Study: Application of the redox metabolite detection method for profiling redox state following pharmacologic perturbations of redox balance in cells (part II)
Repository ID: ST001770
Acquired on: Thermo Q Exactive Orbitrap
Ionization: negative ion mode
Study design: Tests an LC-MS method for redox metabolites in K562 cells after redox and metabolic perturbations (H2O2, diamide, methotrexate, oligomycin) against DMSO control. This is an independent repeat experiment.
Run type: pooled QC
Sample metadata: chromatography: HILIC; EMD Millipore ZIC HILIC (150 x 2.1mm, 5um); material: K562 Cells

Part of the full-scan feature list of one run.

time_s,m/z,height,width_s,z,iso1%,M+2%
765,136.994,1.3e5,15,-,-,-
765,293.937,1.2e5,10,-,-,-
765,418.963,1.1e5,10,1,6,-
765,317.953,9.4e4,7,-,-,-
765,237.967,8.4e4,17,-,-,-
765,135.986,8.2e4,13,-,-,-
765,124.994,8.0e4,13,-,-,-
765,75.045,7.0e4,111,-,-,-
765,122.025,6.3e4,44,-,-,-
765,333.912,4.3e4,11,-,-,-
765,335.950,4.3e4,7,-,-,-
765,375.943,3.2e4,15,-,-,-
767,213.982,2.4e5,17,-,-,-
767,325.933,1.4e5,16,-,-,-
767,253.944,9.6e4,16,-,-,-
767,391.921,4.6e4,9,-,-,-
767,423.917,4.4e4,9,-,-,-
767,234.158,4.2e4,9,-,-,-
767,580.260,4.1e4,7,-,-,-
767,248.973,4.1e4,4,-,-,-
767,306.986,3.8e4,9,-,-,-
767,263.475,3.6e4,7,-,-,-
767,235.943,3.2e4,7,-,-,-
767,295.885,3.1e4,4,-,-,-
767,224.083,2.9e4,7,-,-,-
767,418.950,2.7e4,7,-,-,-
768,259.961,2.2e5,19,1,12,-
769,288.918,8.5e4,17,-,-,-
769,317.945,8.1e4,14,-,-,-
769,359.909,7.9e4,17,-,-,-
769,365.926,7.3e4,9,-,-,-
769,249.171,4.9e4,7,-,-,-
769,440.945,4.5e4,13,-,-,-
769,339.916,4.3e4,10,-,-,-
769,308.058,3.7e4,7,-,-,-
769,357.945,3.7e4,11,-,-,-
769,224.907,3.6e4,7,-,-,-
769,351.928,3.6e4,7,-,-,-
769,235.134,3.5e4,5,-,-,-
769,317.933,3.4e4,9,-,-,-
